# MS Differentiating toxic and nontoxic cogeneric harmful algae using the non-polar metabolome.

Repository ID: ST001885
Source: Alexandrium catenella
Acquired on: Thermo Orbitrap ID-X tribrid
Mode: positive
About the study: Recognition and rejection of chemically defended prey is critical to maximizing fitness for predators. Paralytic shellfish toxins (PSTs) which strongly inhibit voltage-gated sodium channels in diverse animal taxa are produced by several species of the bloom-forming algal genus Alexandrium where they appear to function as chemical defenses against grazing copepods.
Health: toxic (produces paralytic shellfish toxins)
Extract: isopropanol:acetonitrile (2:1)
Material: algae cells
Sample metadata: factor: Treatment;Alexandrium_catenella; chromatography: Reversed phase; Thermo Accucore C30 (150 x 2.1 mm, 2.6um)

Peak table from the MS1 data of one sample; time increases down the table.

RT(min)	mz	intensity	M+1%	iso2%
1.88	620.437	4.3e5	38	-
1.89	722.505	3.6e6	40	9
1.89	482.369	1.9e6	24	-
1.89	510.400	4.7e5	35	-
1.90	678.479	4.3e6	37	7
1.90	626.426	1.0e6	42	-
1.90	712.442	1.0e6	50	12
1.90	418.353	7.1e5	23	-
1.90	512.356	6.8e5	24	-
1.90	466.374	5.6e5	20	-
1.91	641.188	3.4e6	47	12
1.91	701.246	6.4e5	42	-
1.91	422.348	5.8e5	31	-
1.91	556.442	5.0e5	37	-
1.91	468.389	4.5e5	-	-
1.92	634.453	4.2e6	38	7
1.92	512.416	5.5e5	31	-
1.92	378.321	4.4e5	24	-
1.92	474.358	4.4e5	-	-
1.92	590.426	4.0e6	36	5
1.92	438.343	9.2e5	-	-
1.92	581.399	5.7e5	50	-
1.93	546.400	3.7e6	33	5
1.93	625.193	1.1e6	41	17
1.93	647.175	9.5e5	41	15
1.93	360.362	6.5e5	30	-
1.93	1249.379	5.6e5	106	49
1.93	642.220	5.6e5	43	10
1.93	424.363	4.9e5	27	-
1.94	607.183	3.3e6	40	12
1.94	391.263	2.5e6	30	-
1.94	685.251	1.7e6	49	13
1.94	402.358	6.6e5	23	-
1.94	666.220	5.0e5	50	-
1.94	492.353	4.4e5	29	-
1.95	502.374	3.5e6	29	-
1.95	458.348	2.4e6	28	3
1.95	486.379	1.2e6	32	-
1.95	760.542	7.7e5	44	9
1.95	530.405	7.4e5	24	-
1.95	556.384	4.5e5	41	-
1.96	716.516	1.9e6	42	9
1.96	442.353	1.1e6	29	-
1.96	394.316	8.1e5	24	-
1.97	414.321	4.1e6	24	-
1.97	672.489	3.2e6	33	8
1.97	505.393	2.0e6	-	-
1.97	456.368	1.9e6	25	-
1.97	470.384	1.2e6	26	-
1.97	325.358	9.9e5	28	-
1.97	370.295	7.9e5	18	-
1.97	398.326	7.5e5	27	-
1.97	373.253	6.2e5	28	57
1.97	337.237	6.1e5	25	-
1.97	419.277	5.7e5	-	-
1.97	369.264	5.1e5	-	-
1.97	386.290	4.7e5	-	-
1.99	790.589	4.9e5	33	-
2.00	590.390	8.8e5	37	-
2.00	580.343	6.8e5	21	-
2.00	840.477	4.5e5	-	-
2.00	672.417	4.5e5	36	-
2.01	1001.722	1.4e6	74	15
2.01	908.652	5.1e5	72	-
2.02	979.740	2.6e6	73	23
2.02	864.626	8.3e5	64	-
2.02	746.563	6.6e5	50	-
2.03	648.891	4.4e6	123	-
2.03	1278.745	3.8e6	122	45
2.03	535.321	2.8e6	34	9
2.03	570.458	2.3e6	-	-
2.03	776.573	1.8e6	37	-
2.03	614.484	1.7e6	30	-
2.03	630.379	1.6e6	36	-
2.03	820.600	1.3e6	41	-
2.03	570.358	1.3e6	46	-
2.03	658.510	1.3e6	38	-
2.03	652.442	1.1e6	41	-
2.03	702.536	8.8e5	45	-
2.03	173.448	6.5e5	-	-
2.03	527.435	6.5e5	-	-
2.03	571.342	6.4e5	48	-
2.03	1306.776	6.3e5	96	48
2.03	517.310	6.1e5	34	-
2.03	630.355	6.1e5	-	-
2.03	181.122	5.5e5	-	-
2.03	712.463	4.9e5	34	-
2.04	604.406	1.3e6	34	-
2.04	574.395	1.2e6	32	-
2.04	1279.247	9.1e5	46	-
2.04	977.583	8.6e5	76	-
2.04	966.045	7.6e5	113	-
2.04	173.449	5.0e5	-	-
2.04	602.427	4.9e5	38	-
2.04	1283.701	4.4e5	58	-
2.04	732.547	1.9e6	33	-
2.05	360.363	4.1e6	30	-
2.05	688.521	2.6e6	34	-
2.05	251.047	1.0e6	-	-
2.05	571.461	6.2e5	-	-
2.05	656.437	5.9e5	37	-
2.05	752.473	5.7e5	-	-
2.05	719.471	5.6e5	-	-
2.05	666.458	5.4e5	52	-
2.05	524.416	4.6e5	35	-
2.05	501.340	4.5e5	-	-
2.06	644.494	3.2e6	37	5
2.06	353.389	2.3e6	22	-
2.06	526.431	2.2e6	-	-
2.06	482.405	2.0e6	35	-
2.06	408.230	7.2e5	-	-
2.06	766.489	4.2e5	31	-
2.07	438.379	1.8e6	22	-
2.07	480.389	1.6e6	28	-
2.07	615.404	1.5e6	39	9
2.07	588.411	1.4e6	30	-
2.07	394.353	9.3e5	28	-
2.07	457.314	5.6e5	23	-
2.07	377.326	5.2e5	23	-
2.07	522.436	4.6e5	-	-
2.07	319.334	4.4e5	43	-
2.07	530.348	4.3e5	46	-
2.08	600.468	3.5e6	34	7
2.08	391.263	2.5e6	25	-
2.08	378.358	5.2e5	-	-
2.08	385.342	5.0e5	-	-
2.08	422.384	4.7e5	-	-
2.09	556.442	4.0e6	30	5
2.09	520.355	1.0e6	40	-
2.09	562.402	8.1e5	33	-
2.09	671.272	5.6e5	-	-
2.10	408.332	3.9e6	23	-
2.10	285.290	2.4e6	19	-
2.10	472.363	1.4e6	23	-
2.10	436.363	1.2e6	27	-
2.10	413.287	8.0e5	-	-
2.11	641.188	3.0e6	39	14
2.11	701.246	2.7e6	52	13
2.11	746.520	1.3e6	39	9
2.11	663.170	7.0e5	46	-
2.11	640.180	6.2e5	-	-
2.11	540.447	4.8e5	38	-
2.12	626.426	1.1e6	37	-
2.12	496.421	9.5e5	28	-
2.12	473.345	5.3e5	30	-
2.12	1063.633	4.9e5	61	-
2.13	452.395	1.5e6	29	-
2.13	429.319	1.0e6	29	-
2.13	701.282	5.7e5	33	-
2.14	380.337	3.5e6	20	-
2.14	363.311	2.7e6	18	6
2.14	408.368	2.0e6	24	-
2.14	618.380	1.6e6	42	-
2.14	576.332	1.1e6	43	-
2.14	548.301	9.6e5	35	-
2.14	364.306	9.5e5	18	-
2.14	385.292	9.4e5	21	-
2.14	531.274	8.7e5	38	-
2.14	517.393	8.2e5	-	-
2.14	632.395	6.4e5	-	-
2.14	407.337	6.1e5	23	-
2.14	450.415	5.5e5	-	-
2.14	392.337	4.4e5	-	-
2.15	856.557	9.4e5	55	21
2.15	870.573	9.3e5	56	-
2.15	878.641	8.4e5	56	-
2.15	922.667	6.9e5	57	-
2.15	341.266	6.0e5	-	-
2.15	596.416	5.7e5	47	-
2.15	914.599	5.3e5	53	-
2.15	319.284	2.9e6	21	-
2.15	364.342	2.2e6	18	-
2.15	336.311	1.9e6	20	-
2.15	834.615	1.4e6	44	12
2.15	978.542	1.0e6	56	-
2.15	480.787	7.8e5	39	-
2.15	590.351	6.9e5	29	-
2.15	744.505	6.5e5	54	-
2.15	420.311	4.8e5	22	-
2.16	732.484	4.4e6	49	11
2.16	1278.745	2.5e6	78	41
2.16	654.458	2.4e6	40	-
2.16	790.589	1.9e6	35	13
2.16	1283.701	1.8e6	74	36
2.16	630.379	1.2e6	40	-
2.16	312.362	1.2e6	22	-
2.16	675.401	1.1e6	-	-
2.16	535.321	1.0e6	39	-
2.16	692.473	7.2e5	50	-
2.16	481.786	5.9e5	78	-
2.16	704.452	5.4e5	73	-
2.17	854.493	4.4e6	45	12
2.17	487.795	8.3e5	42	-
2.17	352.321	6.7e5	22	-
2.17	488.794	5.3e5	21	-
2.17	598.453	5.2e5	-	-
2.17	690.437	4.6e5	63	-
2.18	738.426	3.4e6	45	11
2.18	746.563	2.1e6	44	8
2.18	637.305	1.7e6	32	-
2.18	510.364	4.5e5	-	-
2.19	702.536	2.5e6	40	11
2.19	353.389	1.6e6	23	-
2.19	420.332	5.7e5	-	-
2.20	658.510	3.1e6	41	6
2.20	980.558	2.3e6	68	22
2.20	584.416	1.0e6	36	-
2.20	623.178	9.9e5	33	-
2.20	962.547	9.9e5	54	-
2.20	609.198	9.7e5	41	17
2.20	818.542	8.9e5	47	-
2.20	669.256	7.7e5	44	-
2.20	369.348	6.2e5	26	-
2.20	665.500	4.9e5	70	-
2.20	950.599	4.8e5	59	-
2.20	554.426	4.7e5	-	-
2.20	674.463	4.7e5	-	-
2.20	510.400	4.2e5	-	-
2.21	804.562	4.4e6	51	13
2.21	614.484	4.4e6	28	6
2.21	369.384	1.4e6	32	-
2.21	640.204	1.2e6	42	19
2.21	311.258	8.6e5	16	-
2.21	964.563	8.5e5	69	-
2.21	538.372	7.2e5	32	-
2.21	868.524	6.7e5	-	-
2.21	832.557	6.7e5	57	-
2.21	850.568	6.0e5	52	-
2.21	356.316	5.9e5	-	-
2.21	985.513	5.3e5	54	-
2.21	523.374	4.7e5	29	-
2.22	570.458	3.6e6	31	4
2.22	664.418	4.5e5	-	-
2.23	615.404	1.1e6	-	-
2.23	904.593	7.6e5	50	-
2.23	820.557	5.7e5	66	-
2.23	536.379	4.5e5	-	-
2.24	526.431	4.5e6	34	-
2.24	788.567	1.7e6	53	12
2.24	430.389	1.4e6	29	-
2.24	794.503	9.2e5	44	-
2.24	666.458	7.0e5	50	-
2.24	800.494	6.2e5	-	-
2.24	510.436	5.9e5	26	-
2.24	694.521	4.6e5	-	-
2.24	980.709	4.6e5	-	-
2.25	774.552	4.0e6	41	10
2.25	772.521	2.1e6	46	8
2.25	821.445	1.4e6	48	10
2.25	1357.800	1.2e6	112	40
2.25	694.489	1.1e6	40	-
2.25	1352.845	1.1e6	77	35
2.25	805.449	1.1e6	-	-
2.25	487.361	6.2e5	-	-
2.25	1380.876	4.8e5	68	39
2.25	880.509	4.7e5	-	-
2.26	816.490	3.5e6	52	13
2.26	898.604	3.0e6	52	17
2.26	680.473	1.8e6	46	-
2.26	803.434	1.3e6	43	-
2.26	443.334	9.0e5	-	-
2.26	892.657	7.4e5	56	-
2.26	466.410	7.0e5	28	-
2.26	816.562	6.0e5	58	-
2.26	936.683	5.1e5	82	-
2.26	554.176	4.5e5	-	-
2.26	691.467	4.2e5	-	-
2.27	438.379	3.6e6	26	-
2.27	669.454	6.2e5	49	-
2.27	799.482	5.6e5	-	-
2.27	896.588	5.3e5	51	-
2.27	786.552	1.3e6	49	-
2.27	381.420	1.2e6	30	-
2.27	848.631	1.1e6	55	-
2.27	422.384	9.0e5	29	-
2.27	647.441	7.6e5	51	-
2.27	399.308	6.1e5	-	-
2.27	803.550	5.6e5	-	-
2.27	676.500	5.1e5	36	-
2.27	300.290	5.0e5	-	-
2.27	464.431	4.5e5	-	-
2.27	682.489	4.5e5	47	-
2.27	746.520	4.3e5	40	-
2.28	394.353	3.3e6	24	-
2.28	854.555	2.4e6	51	33
2.28	377.326	1.9e6	21	-
2.28	804.604	1.9e6	49	-
2.28	625.428	7.1e5	73	-
2.28	568.442	5.5e5	-	-
2.28	732.505	5.4e5	-	-
2.28	765.457	5.2e5	43	-
2.28	786.536	4.8e5	39	-
2.28	636.447	4.4e5	45	40
2.29	760.578	2.5e6	45	10
2.29	333.300	2.1e6	20	-
2.29	406.217	1.9e6	13	-
2.29	350.327	1.6e6	19	-
2.29	800.495	1.3e6	54	-
2.29	289.216	1.1e6	21	-
2.29	818.505	1.1e6	53	-
2.29	378.358	1.1e6	-	-
2.29	370.332	8.6e5	26	-
2.29	1001.596	6.0e5	60	-
2.29	354.337	5.7e5	-	-
2.29	782.482	5.7e5	33	-
2.30	716.552	2.4e6	52	8
2.30	805.450	1.0e6	61	29
2.30	603.415	7.0e5	96	-
2.30	581.401	6.6e5	68	-
2.30	1013.545	6.2e5	50	23
2.30	848.588	5.9e5	-	-
2.30	355.282	5.3e5	-	-
2.30	524.416	5.0e5	-	-
2.30	488.794	4.6e5	-	-
2.30	495.802	4.6e5	64	-
2.31	772.536	3.1e6	49	11
2.31	1008.589	2.9e6	59	19
2.31	798.481	1.1e6	49	-
2.31	784.468	1.1e6	53	-
2.31	990.579	9.8e5	50	-
2.31	559.388	8.2e5	45	-
2.31	714.390	8.0e5	36	-
2.31	742.421	4.6e5	42	-
2.31	502.810	4.3e5	-	-
2.32	672.526	3.2e6	36	-
2.32	804.562	2.7e6	59	-
2.32	840.539	1.8e6	55	28
2.32	427.303	1.7e6	19	-
2.32	387.311	7.8e5	-	-
2.32	422.348	7.1e5	25	-
2.32	834.573	6.2e5	-	-
2.32	540.387	5.8e5	-	-
2.32	501.811	5.3e5	69	-
2.32	353.341	4.4e5	-	-
2.32	850.547	4.2e5	41	-
2.33	628.500	4.1e6	35	-
2.33	1456.936	2.7e6	83	38
2.33	1473.963	2.0e6	75	44
2.33	629.347	1.5e6	38	-
2.33	992.594	1.3e6	65	27
2.33	848.588	1.2e6	-	-
2.33	864.620	1.1e6	56	13
2.33	431.384	1.0e6	29	-
2.33	836.552	9.2e5	46	55
2.33	860.588	8.9e5	-	-
2.33	820.557	8.2e5	-	-
2.33	1439.910	6.3e5	84	33
2.33	908.625	6.0e5	46	-
2.33	537.375	5.5e5	75	-
2.33	872.589	5.2e5	71	-
2.33	936.583	5.0e5	51	-
2.33	920.589	4.3e5	-	-
2.34	882.525	1.9e6	47	12
2.34	443.352	1.2e6	25	-
2.34	802.547	9.0e5	-	-
2.34	624.447	8.9e5	33	-
2.34	706.489	7.4e5	41	-
2.34	515.362	7.2e5	36	-
2.34	968.664	6.7e5	44	-
2.34	478.389	6.7e5	34	-
2.34	734.463	6.0e5	42	-
2.34	994.725	5.6e5	-	-
2.34	483.345	5.4e5	-	-
2.34	589.429	5.1e5	-	-
2.34	807.466	4.2e5	-	-
2.35	506.420	1.1e6	28	-
2.35	734.521	7.4e5	-	-
2.35	548.467	6.4e5	39	-
2.35	776.510	5.4e5	65	-
2.35	919.591	4.3e5	-	-
2.36	846.609	2.5e6	46	13
2.36	910.640	1.2e6	74	-
2.36	938.635	9.8e5	52	-
2.36	720.505	8.0e5	49	-
2.36	880.611	7.1e5	35	-
2.36	863.607	6.1e5	-	-
2.36	400.426	5.6e5	36	-
2.36	950.698	4.3e5	-	-
2.37	980.719	2.7e6	76	26
2.37	906.672	7.0e5	-	-
2.37	1261.015	6.7e5	-	-
2.37	878.599	6.7e5	-	-
2.37	938.672	6.6e5	74	-
2.37	758.563	6.4e5	52	-
2.37	836.586	6.4e5	55	-
2.38	1775.216	1.1e6	113	-
2.38	825.567	1.1e6	67	-
2.38	952.687	9.2e5	74	-
2.38	714.536	8.3e5	40	-
2.38	862.646	8.2e5	66	-
2.38	917.554	7.8e5	62	-
2.38	792.561	5.8e5	41	-
2.38	453.398	5.2e5	-	-
2.38	501.376	2.0e6	28	-
2.38	861.589	1.1e6	56	-
2.38	807.556	1.1e6	66	-
2.38	843.577	9.5e5	61	16
2.38	818.620	8.6e5	52	-
2.38	1239.844	7.1e5	68	-
2.38	849.476	6.9e5	52	-
